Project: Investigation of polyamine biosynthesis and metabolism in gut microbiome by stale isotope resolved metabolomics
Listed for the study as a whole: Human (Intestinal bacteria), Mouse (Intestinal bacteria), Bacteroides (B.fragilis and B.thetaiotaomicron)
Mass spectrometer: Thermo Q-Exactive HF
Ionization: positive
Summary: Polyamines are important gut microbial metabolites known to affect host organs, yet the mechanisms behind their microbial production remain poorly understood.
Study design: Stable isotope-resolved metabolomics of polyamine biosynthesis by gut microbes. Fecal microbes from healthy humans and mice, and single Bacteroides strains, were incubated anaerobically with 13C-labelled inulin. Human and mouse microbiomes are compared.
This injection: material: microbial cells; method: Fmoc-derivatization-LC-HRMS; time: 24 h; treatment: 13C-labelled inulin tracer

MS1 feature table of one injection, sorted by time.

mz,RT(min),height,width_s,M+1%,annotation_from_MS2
107.049,2.68,1.3e7,57,-,
297.082,2.74,4.3e6,318,-,
101.060,2.75,6.1e6,49,-,
261.123,2.78,1.3e7,8,14,cyclo(tyrosyl-prolyl); C14H16N2O3 [M+H]+
197.128,2.84,1.1e7,8,11,
107.049,2.86,1.3e7,3,-,
99.081,2.87,7.5e6,12,7,
316.211,2.97,1.0e7,7,16,C16H30NO5+
130.050,3.01,1.3e7,8,6,
162.076,3.01,6.7e6,8,7,C6H12NO4+
99.081,3.03,7.6e6,34,-,
233.113,3.11,4.1e6,7,11,C9H17N2O5+
114.091,3.39,5.0e6,18,-,
107.049,3.41,1.3e7,4,-,
99.081,3.45,6.9e6,1,-,
107.049,3.57,1.3e7,12,-,
360.194,3.62,3.8e6,7,19,
107.049,3.63,1.2e7,2,-,
99.081,3.65,7.2e6,25,-,
107.049,3.74,1.2e7,7,-,
131.162,3.84,6.0e6,1,-,
243.133,3.85,4.1e6,6,12,C11H19N2O4+
107.049,3.86,1.2e7,9,-,
99.081,3.95,7.2e6,7,-,
89.060,3.99,3.3e6,7,-,
99.081,4.02,6.8e6,1,-,
491.286,4.05,4.4e6,5,28,C25H39N4O6+
99.081,4.06,6.9e6,3,-,
130.050,4.06,3.4e6,6,6,
107.049,4.07,1.2e7,16,0,
211.144,4.09,1.1e7,8,11,
211.144,4.30,5.3e6,6,11,
376.222,4.36,5.4e6,10,22,
496.276,4.37,3.9e6,6,27,
245.128,4.37,2.5e7,6,15,
430.243,4.42,4.7e6,5,23,
107.049,4.44,1.2e7,35,-,
345.220,4.47,5.4e6,6,35,
99.081,4.48,7.3e6,22,-,
379.707,4.57,4.0e6,6,45,
245.128,4.64,1.4e7,5,15,
130.159,4.71,8.7e7,225,-,C8H20N+
101.060,4.80,5.9e6,110,-,
107.049,4.81,1.2e7,28,-,
135.080,4.89,5.7e6,6,10,
344.206,4.89,5.6e6,7,19,
299.148,4.90,5.6e6,6,18,
165.076,4.90,4.2e6,5,7,C6H13O5+
104.050,4.95,4.4e6,8,-,
562.820,5.06,5.0e6,6,72,
89.060,5.12,3.5e6,78,-,C4H9O2+
214.049,5.13,8.9e6,6,14,
99.081,5.22,7.8e6,91,-,
130.159,5.27,1.0e8,26,-,C8H20N+
107.049,5.28,1.2e7,5,-,
101.060,5.32,5.5e6,9,-,
378.144,5.33,4.2e7,5,22,
101.060,5.47,5.4e6,2,-,
104.050,5.47,3.3e6,15,-,
397.187,5.53,1.9e7,5,22,
104.050,5.63,3.6e6,7,-,
107.049,5.65,1.2e7,12,-,
130.159,5.72,1.2e8,35,-,C8H20N+
104.050,5.73,3.9e6,1,-,
355.165,5.74,7.9e7,5,22,
104.050,5.76,4.1e6,2,-,
101.060,5.78,5.9e6,22,-,
353.197,5.86,1.3e7,5,22,C20H25N4O2+
101.060,5.87,5.6e6,1,-,
369.180,5.92,1.2e8,5,23,
179.085,5.92,5.2e6,8,16,
89.060,5.96,3.4e6,5,-,
101.060,5.98,5.8e6,7,-,
463.098,6.03,3.6e7,7,25,
107.049,6.04,1.3e7,35,-,
99.081,6.04,7.4e6,13,-,
101.060,6.04,5.8e6,15,-,
104.050,6.04,3.5e6,6,-,
99.081,6.24,7.0e6,9,-,
495.071,6.25,5.7e6,6,24,
104.050,6.29,3.3e6,4,-,
438.131,6.44,4.7e6,10,-,
107.049,6.45,1.2e7,82,-,
104.050,6.45,3.3e6,8,8,
101.060,6.61,5.6e6,22,-,
226.180,6.62,8.4e6,5,14,C13H24NO2+
398.170,6.63,2.7e7,5,25,
369.144,6.66,1.3e7,5,23,
179.085,6.68,6.8e6,10,16,
89.060,6.68,3.4e6,2,-,
99.081,6.69,7.3e6,49,-,
410.102,6.69,4.1e6,7,-,
388.121,6.71,7.8e7,6,22,
166.053,6.71,1.1e7,6,-,Methionine sulfoxide; C5H11NO3S [M+H]+
433.178,6.72,5.1e6,8,-,
274.274,6.79,2.1e7,5,18,
163.039,6.81,6.8e6,8,-,
318.300,6.84,1.1e7,5,19,
230.247,6.84,6.4e6,5,14,
658.263,6.84,4.4e6,5,49,C30H36F3N9O3P+
101.060,6.85,5.6e6,5,-,
416.154,6.92,3.9e6,6,22,
480.212,6.96,6.9e6,6,30,
101.060,6.99,5.4e6,6,-,
106.050,7.03,3.3e6,2,-,
328.154,7.04,1.5e7,7,21,C19H22NO4+
171.101,7.04,4.6e6,6,13,
189.112,7.04,3.6e6,7,10,C9H17O4+
288.289,7.04,1.8e8,6,18,
207.122,7.04,9.1e6,7,10,C9H19O5+
355.211,7.05,5.4e6,7,23,
328.117,7.05,3.4e6,6,-,
244.263,7.07,1.1e7,5,16,C15H34NO+
106.050,7.07,4.1e6,5,-,
344.131,7.12,5.4e6,5,20,C19H22NO3S+
101.060,7.13,5.5e6,8,-,
355.128,7.14,4.4e6,6,20,
100.040,7.14,3.3e6,6,5,
134.045,7.17,4.0e6,6,-,C4H7NO4 [M+H]+
399.182,7.20,5.2e6,6,-,
397.175,7.20,4.6e6,8,33,
148.060,7.20,2.6e7,7,7,
370.128,7.20,2.4e7,7,23,
179.085,7.21,5.6e7,7,16,
130.050,7.21,1.7e7,7,7,
192.050,7.21,9.3e6,6,8,C6H10NO6+
101.060,7.21,5.2e6,4,-,
101.060,7.23,5.1e6,4,-,
244.263,7.23,4.9e6,6,17,C15H34NO+
87.044,7.27,3.4e6,4,-,
304.284,7.28,9.7e6,5,18,
247.172,7.30,4.1e6,5,14,
101.060,7.33,5.2e6,7,-,
89.060,7.33,3.3e6,13,-,
286.274,7.36,9.0e6,5,17,
225.196,7.39,6.4e6,5,-,
101.060,7.40,5.2e6,2,-,
120.066,7.41,8.0e6,2,5,C4H10NO3+
120.066,7.44,8.6e6,4,-,C4H10NO3+
342.133,7.45,5.8e6,6,-,
316.284,7.45,3.5e6,6,19,C18H38NO3+
413.198,7.45,1.2e7,6,24,
411.191,7.45,8.4e6,6,36,C23H27N2O5+
192.138,7.45,3.4e6,7,14,C12H17NO [M+H]+
101.060,7.46,5.0e6,4,-,
153.127,7.46,3.3e6,73,-,
228.195,7.52,1.1e7,11,14,C13H26NO2+
101.060,7.54,5.3e6,4,-,
130.159,7.58,1.8e8,108,-,C8H20N+
302.305,7.58,4.2e6,5,20,
78.019,7.58,8.3e6,1,-,
104.050,7.59,3.3e6,7,-,
134.045,7.60,6.5e6,1,-,C4H8NO4+
179.077,7.64,1.0e7,3,15,
116.034,7.64,2.3e7,4,-,
101.024,7.64,5.4e6,3,-,
179.022,7.64,3.6e6,3,-,
78.019,7.66,5.1e7,2,-,
99.081,7.66,6.6e6,5,15,
179.085,7.67,1.6e9,8,15,
357.116,7.67,8.9e7,8,-,
116.034,7.67,3.6e7,2,4,
378.094,7.67,3.0e7,14,-,
402.173,7.67,4.7e6,10,-,
711.217,7.68,1.5e7,6,41,
107.049,7.68,1.1e7,2,-,
194.096,7.68,6.0e6,7,17,C14H12N+
178.077,7.68,3.2e7,8,-,
212.107,7.68,6.3e6,7,-,
356.112,7.69,4.5e8,8,-,
373.139,7.69,2.5e8,8,21,C19H21N2O6+
178.034,7.69,1.1e8,8,5,
401.170,7.69,2.4e7,10,-,
134.045,7.69,2.3e7,10,5,C4H8NO4+
181.092,7.69,1.8e7,8,-,
358.118,7.69,1.1e7,8,13,
256.096,7.69,1.0e7,8,-,
101.024,7.69,7.5e6,5,-,
394.068,7.69,4.0e6,15,-,
728.243,7.69,3.3e6,6,-,
78.019,7.70,4.2e7,5,1,
116.034,7.70,2.5e7,3,-,
99.081,7.71,7.1e6,2,-,
101.060,7.71,5.4e6,12,-,
379.097,7.72,6.1e6,14,-,
116.034,7.75,1.3e7,3,-,
90.055,7.75,6.5e6,3,-,
158.154,7.76,3.2e7,7,-,C9H20NO+
312.122,7.76,2.1e7,11,20,C18H18NO4+
159.157,7.77,3.4e6,6,-,
78.019,7.78,7.5e6,2,-,
316.321,7.82,8.5e7,6,20,C19H42NO2+
272.294,7.87,4.2e6,7,20,C17H38NO+
255.159,7.90,1.4e7,6,16,C14H23O4+
179.085,7.94,4.9e8,2,-,
136.076,7.94,3.3e6,2,-,C8H10NO+
99.081,7.96,7.6e6,2,-,
101.060,7.96,5.6e6,14,-,
181.092,7.97,8.2e6,8,5,
165.054,7.97,3.3e6,6,15,
